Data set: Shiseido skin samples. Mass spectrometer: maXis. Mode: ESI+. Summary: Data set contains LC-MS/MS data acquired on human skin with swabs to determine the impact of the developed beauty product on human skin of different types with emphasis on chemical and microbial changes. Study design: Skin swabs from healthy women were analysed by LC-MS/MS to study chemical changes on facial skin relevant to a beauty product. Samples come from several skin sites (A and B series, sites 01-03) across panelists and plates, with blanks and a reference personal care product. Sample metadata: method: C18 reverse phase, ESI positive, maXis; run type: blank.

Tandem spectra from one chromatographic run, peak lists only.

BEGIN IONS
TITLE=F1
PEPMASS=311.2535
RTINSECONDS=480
127.144 14
141.161 14
219.134 15
223.237 9
293.287 8
294.191 11
309.290 8
311.255 100
END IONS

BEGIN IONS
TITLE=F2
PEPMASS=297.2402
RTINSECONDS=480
125.131 9
199.055 15
231.957 10
269.982 6
280.277 18
297.238 100
END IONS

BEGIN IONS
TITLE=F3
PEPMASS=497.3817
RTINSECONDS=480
141.127 12
228.005 11
264.161 6
302.917 8
414.315 5
453.236 17
459.338 5
481.332 7
492.136 14
494.426 9
495.189 7
495.391 10
495.840 7
497.384 100
END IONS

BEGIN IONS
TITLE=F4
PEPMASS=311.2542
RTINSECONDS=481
112.117 12
123.113 16
133.100 7
182.091 12
197.223 4
269.291 14
276.902 4
291.887 4
309.211 11
309.272 4
311.255 100
END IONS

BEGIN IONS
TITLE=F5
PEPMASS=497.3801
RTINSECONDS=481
286.295 18
443.851 7
449.322 10
453.251 7
459.118 10
463.250 10
463.804 13
495.291 15
495.566 15
495.839 11
497.381 100
END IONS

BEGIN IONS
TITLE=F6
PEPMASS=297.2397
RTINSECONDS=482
85.100 20
165.068 19
184.889 10
225.217 13
279.179 16
295.213 8
297.238 100
END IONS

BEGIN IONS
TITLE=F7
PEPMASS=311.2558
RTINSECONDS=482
129.049 19
165.165 32
197.083 18
206.083 24
223.205 21
235.149 23
240.823 17
270.129 23
294.219 15
294.905 21
309.136 22
309.201 29
311.254 100
END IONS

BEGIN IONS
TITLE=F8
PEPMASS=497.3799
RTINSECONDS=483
323.760 4
370.872 6
394.002 12
407.309 8
435.229 13
458.320 6
461.832 10
465.381 9
470.224 8
472.414 7
473.027 5
492.528 7
494.540 10
495.199 5
495.389 12
497.382 100
END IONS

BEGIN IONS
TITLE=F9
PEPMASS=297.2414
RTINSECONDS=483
95.085 21
184.889 5
195.182 21
197.106 28
203.784 11
204.979 5
209.044 19
255.260 26
257.148 21
260.900 18
275.251 15
276.000 14
279.042 4
279.234 16
297.237 100
END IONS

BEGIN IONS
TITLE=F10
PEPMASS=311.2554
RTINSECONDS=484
85.101 65
111.118 79
184.887 58
257.227 89
267.269 100
270.290 81
277.222 79
293.271 30
309.110 82
END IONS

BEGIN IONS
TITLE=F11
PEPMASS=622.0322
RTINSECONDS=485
81.034 9
101.094 13
173.117 12
186.888 8
201.126 9
233.175 10
234.183 12
235.177 8
247.932 8
250.901 10
291.176 6
331.945 9
333.941 11
336.909 6
390.262 8
413.015 8
446.263 8
447.303 6
456.351 7
475.987 7
476.023 10
533.352 9
585.894 8
601.468 6
602.497 7
619.180 8
619.539 7
622.030 100
END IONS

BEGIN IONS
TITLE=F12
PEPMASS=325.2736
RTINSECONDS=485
139.072 67
169.156 48
201.117 100
213.099 23
261.901 64
278.885 21
289.256 47
289.282 95
306.151 99
309.263 38
END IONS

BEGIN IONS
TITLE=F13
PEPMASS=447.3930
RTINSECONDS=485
89.059 12
154.937 22
227.028 5
227.107 13
246.247 3
260.995 8
288.215 18
301.143 8
354.221 7
363.034 11
371.235 13
387.043 12
407.302 5
429.189 21
430.198 9
431.290 7
445.383 12
447.388 100
END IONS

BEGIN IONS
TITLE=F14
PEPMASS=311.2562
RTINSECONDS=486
101.056 14
131.089 27
162.908 19
184.114 26
199.125 21
248.125 19
254.287 5
256.269 17
272.140 23
293.196 20
293.245 16
293.290 11
309.153 17
309.198 52
311.255 100
END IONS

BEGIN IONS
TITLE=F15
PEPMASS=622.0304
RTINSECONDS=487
117.088 15
175.131 6
183.105 7
233.171 19
264.265 10
269.928 6
270.007 8
283.192 13
283.268 5
288.925 10
291.933 9
297.241 5
309.233 10
309.949 5
336.945 6
337.957 5
372.271 7
393.978 14
425.322 6
460.834 9
478.007 5
540.016 16
558.019 12
584.661 8
606.609 5
619.405 9
619.528 12
622.027 100
END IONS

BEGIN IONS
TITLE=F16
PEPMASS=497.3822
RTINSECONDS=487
195.121 8
290.996 6
315.125 9
327.222 9
435.244 10
453.240 7
457.258 6
493.560 9
495.293 4
497.386 100
END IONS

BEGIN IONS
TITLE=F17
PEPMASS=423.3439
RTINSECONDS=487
101.072 20
156.979 13
169.117 4
181.115 20
187.061 15
228.203 18
314.318 10
368.178 19
379.227 11
423.343 100
END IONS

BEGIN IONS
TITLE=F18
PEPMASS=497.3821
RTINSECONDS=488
157.118 9
171.012 8
193.782 14
223.079 6
348.277 7
397.028 6
414.254 10
418.027 6
435.232 6
479.414 6
487.220 3
490.785 3
492.961 3
494.344 5
495.375 3
497.382 100
END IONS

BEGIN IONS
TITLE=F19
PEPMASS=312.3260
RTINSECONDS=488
111.118 10
141.163 8
143.013 5
172.120 8
253.294 6
266.111 13
293.278 7
295.234 4
310.188 4
310.318 8
312.327 100
END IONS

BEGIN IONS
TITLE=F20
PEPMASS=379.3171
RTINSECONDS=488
102.113 18
107.085 100
363.274 61
364.324 78
377.303 70
377.334 83
END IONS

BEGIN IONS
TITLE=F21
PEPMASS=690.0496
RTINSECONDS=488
111.061 25
135.091 30
145.105 28
207.020 32
210.988 28
234.974 25
238.968 39
246.057 34
268.987 26
272.951 32
283.029 32
289.160 29
290.005 26
291.207 35
331.300 35
360.256 34
387.241 38
445.212 40
523.394 27
524.420 100
524.912 70
525.422 43
545.360 33
550.347 26
633.137 36
645.612 25
687.791 37
687.936 49
END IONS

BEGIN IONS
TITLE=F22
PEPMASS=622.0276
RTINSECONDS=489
81.030 11
99.082 10
101.093 9
117.091 31
118.097 11
135.101 11
175.130 12
227.933 9
233.177 25
247.934 8
248.917 12
252.869 10
269.933 14
289.134 8
291.205 9
333.950 9
393.958 8
393.996 7
406.334 8
424.328 9
477.993 7
539.997 13
540.848 9
558.019 14
598.985 8
619.553 9
620.423 13
622.027 100
END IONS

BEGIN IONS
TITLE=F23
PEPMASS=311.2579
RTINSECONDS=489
99.118 9
128.939 6
293.118 8
293.283 6
295.138 4
309.132 9
309.184 10
311.254 100
END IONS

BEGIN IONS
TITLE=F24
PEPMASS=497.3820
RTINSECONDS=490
153.935 15
197.094 5
238.154 14
241.090 7
252.102 11
325.236 10
355.265 6
367.803 4
429.165 2
444.732 8
456.245 10
459.335 8
475.395 3
478.418 13
495.300 19
495.401 10
495.853 6
497.383 100
END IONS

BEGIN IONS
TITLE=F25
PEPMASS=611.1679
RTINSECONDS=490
175.135 17
239.090 20
268.971 18
281.054 15
283.264 100
297.081 16
329.249 19
355.071 9
357.070 20
358.085 3
359.031 21
371.096 88
372.101 29
373.103 23
378.049 5
401.011 8
423.334 25
429.076 15
447.306 11
448.104 24
519.764 16
556.398 15
585.161 14
597.557 14
608.394 16
608.516 13
609.319 15
609.388 13
END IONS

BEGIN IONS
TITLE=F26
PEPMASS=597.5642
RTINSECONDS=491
175.139 12
206.194 10
236.191 10
289.212 8
308.001 8
434.937 5
462.353 9
479.182 8
578.462 6
582.569 6
595.541 3
597.566 100
END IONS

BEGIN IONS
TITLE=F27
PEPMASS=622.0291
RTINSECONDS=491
87.053 10
99.041 8
99.081 11
117.090 25
175.136 11
210.917 9
225.950 8
226.956 10
233.173 14
234.184 11
248.987 11
290.929 9
291.210 11
309.944 7
318.839 10
359.262 7
367.266 7
369.979 8
430.277 9
483.978 12
501.082 7
540.027 10
618.473 8
618.942 12
619.546 32
620.423 8
620.464 8
622.027 100
END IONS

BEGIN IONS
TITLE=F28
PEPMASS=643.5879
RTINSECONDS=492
118.093 3
121.013 2
122.086 2
136.031 2
137.008 8
140.019 2
153.004 12
153.024 2
155.021 4
171.016 40
173.008 4
232.102 3
284.268 2
294.187 2
320.794 2
333.280 2
356.808 2
391.307 19
392.306 12
407.295 6
444.238 3
538.832 2
576.765 2
580.745 2
616.563 2
625.590 2
641.477 4
643.590 100
END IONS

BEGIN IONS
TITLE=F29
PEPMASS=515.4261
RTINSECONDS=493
215.127 23
237.148 19
261.242 13
275.080 25
297.099 16
305.235 21
319.224 26
340.874 24
346.032 9
349.124 13
350.280 42
351.245 12
359.276 23
359.783 19
368.286 24
368.787 34
369.285 31
374.243 9
391.239 16
405.318 18
512.333 17
513.140 14
513.320 32
513.365 100
END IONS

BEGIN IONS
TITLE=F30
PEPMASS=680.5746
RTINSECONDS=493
117.093 32
133.088 38
161.111 32
215.129 82
224.138 22
251.188 21
321.111 28
350.273 48
353.280 76
356.433 26
359.285 75
359.432 23
359.778 91
368.175 23
368.235 30
368.289 62
368.786 57
387.254 21
387.782 22
397.236 36
407.292 21
409.294 23
515.427 100
515.929 63
516.084 28
516.424 37
524.424 21
614.443 22
END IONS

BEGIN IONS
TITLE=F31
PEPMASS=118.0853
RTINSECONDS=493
100.037 24
118.087 100
END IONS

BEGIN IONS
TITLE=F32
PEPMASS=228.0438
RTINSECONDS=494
158.961 16
211.204 10
213.084 12
228.044 100
END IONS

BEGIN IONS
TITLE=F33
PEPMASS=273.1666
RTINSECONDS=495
107.068 100
123.064 94
148.100 89
246.888 95
253.907 67
255.185 69
256.917 74
271.185 67
END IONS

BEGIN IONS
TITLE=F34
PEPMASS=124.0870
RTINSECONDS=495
123.094 12
124.047 4
124.087 100
124.304 1
END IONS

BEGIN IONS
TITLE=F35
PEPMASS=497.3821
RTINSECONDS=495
101.072 7
243.138 6
326.800 4
349.211 6
381.214 3
443.305 5
451.242 5
463.313 3
479.386 3
494.392 6
494.576 7
494.759 2
495.383 3
497.380 100
END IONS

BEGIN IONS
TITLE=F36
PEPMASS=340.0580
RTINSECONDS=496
185.128 21
227.191 20
298.306 15
337.172 23
338.226 13
338.291 33
340.061 100
END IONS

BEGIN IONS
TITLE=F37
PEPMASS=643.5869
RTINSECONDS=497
118.998 2
120.982 2
121.013 4
123.014 2
137.011 6
138.013 2
139.026 2
153.005 8
155.018 4
156.017 2
171.015 37
172.016 2
173.011 2
175.146 2
189.023 2
278.053 2
373.297 1
389.285 2
391.305 24
392.309 9
393.313 5
393.353 2
407.305 2
488.340 1
511.374 1
527.220 2
615.345 2
643.586 100
END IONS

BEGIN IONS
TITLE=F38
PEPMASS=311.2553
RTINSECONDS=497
131.089 24
267.195 17
277.174 23
294.050 4
309.127 14
309.162 13
309.208 11
311.254 100
END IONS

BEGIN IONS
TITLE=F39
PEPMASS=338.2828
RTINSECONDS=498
109.102 8
151.096 16
170.096 6
266.192 7
281.284 5
289.888 2
295.226 5
318.093 2
319.219 9
319.284 5
320.265 8
320.924 3
338.284 100
END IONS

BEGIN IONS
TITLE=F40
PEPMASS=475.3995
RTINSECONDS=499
137.007 10
152.941 12
164.079 12
167.049 13
171.019 5
172.016 9
173.015 10
194.125 9
221.104 8
239.115 19
243.062 7
243.121 5
252.080 5
299.055 2
307.116 15
371.058 8
382.793 8
398.339 11
400.278 16
433.299 10
457.381 7
472.397 16
473.289 35
473.377 7
475.406 100
END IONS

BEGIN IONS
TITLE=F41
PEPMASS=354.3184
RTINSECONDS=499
97.101 16
121.062 26
135.081 22
138.135 14
163.114 24
217.031 17
222.039 16
263.233 20
308.130 3
313.302 16
313.323 23
331.304 24
332.257 3
332.299 41
351.795 8
352.373 16
354.318 100
END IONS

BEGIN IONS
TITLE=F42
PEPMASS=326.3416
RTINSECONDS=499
123.115 2
153.129 11
233.900 14
233.965 7
249.147 10
260.947 8
261.903 9
280.032 8
284.291 10
300.141 4
307.299 7
311.288 8
318.022 8
324.314 7
326.345 100
END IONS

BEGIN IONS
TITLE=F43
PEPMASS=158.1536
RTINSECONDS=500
90.975 16
112.075 18
126.002 15
158.155 100
END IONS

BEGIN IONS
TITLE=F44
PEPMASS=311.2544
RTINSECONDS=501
99.044 22
101.059 22
107.052 21
111.116 23
168.029 8
175.030 15
232.123 9
255.201 15
311.254 100
END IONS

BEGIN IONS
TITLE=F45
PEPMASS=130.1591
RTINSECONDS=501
130.065 11
130.158 100
END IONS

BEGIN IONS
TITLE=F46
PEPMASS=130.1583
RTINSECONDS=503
94.940 9
130.161 100
END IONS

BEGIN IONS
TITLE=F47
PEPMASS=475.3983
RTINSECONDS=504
137.006 49
152.988 61
171.016 92
183.163 48
185.133 19
190.970 51
195.091 41
217.180 16
223.115 100
225.148 25
236.123 42
368.769 27
391.299 38
403.341 48
413.323 48
427.857 60
434.286 30
473.289 90
473.367 32
END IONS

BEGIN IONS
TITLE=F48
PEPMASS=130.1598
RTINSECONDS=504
99.512 44
116.973 21
130.163 100
END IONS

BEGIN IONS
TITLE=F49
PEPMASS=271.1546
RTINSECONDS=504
112.121 21
116.042 9
135.002 17
172.064 13
217.127 17
229.128 20
253.909 17
254.245 7
264.128 15
269.141 37
269.219 26
269.278 20
269.316 23
271.153 100
END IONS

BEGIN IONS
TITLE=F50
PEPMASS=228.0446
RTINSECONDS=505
228.045 100
228.077 30
228.126 15
END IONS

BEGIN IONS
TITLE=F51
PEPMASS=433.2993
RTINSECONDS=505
123.055 49
192.099 60
194.997 31
197.008 55
213.002 10
229.011 44
233.000 100
233.075 44
247.007 38
249.097 59
254.036 34
265.117 42
267.089 52
281.082 37
283.094 37
293.232 38
295.219 61
340.877 24
344.097 10
375.212 56
431.263 46
END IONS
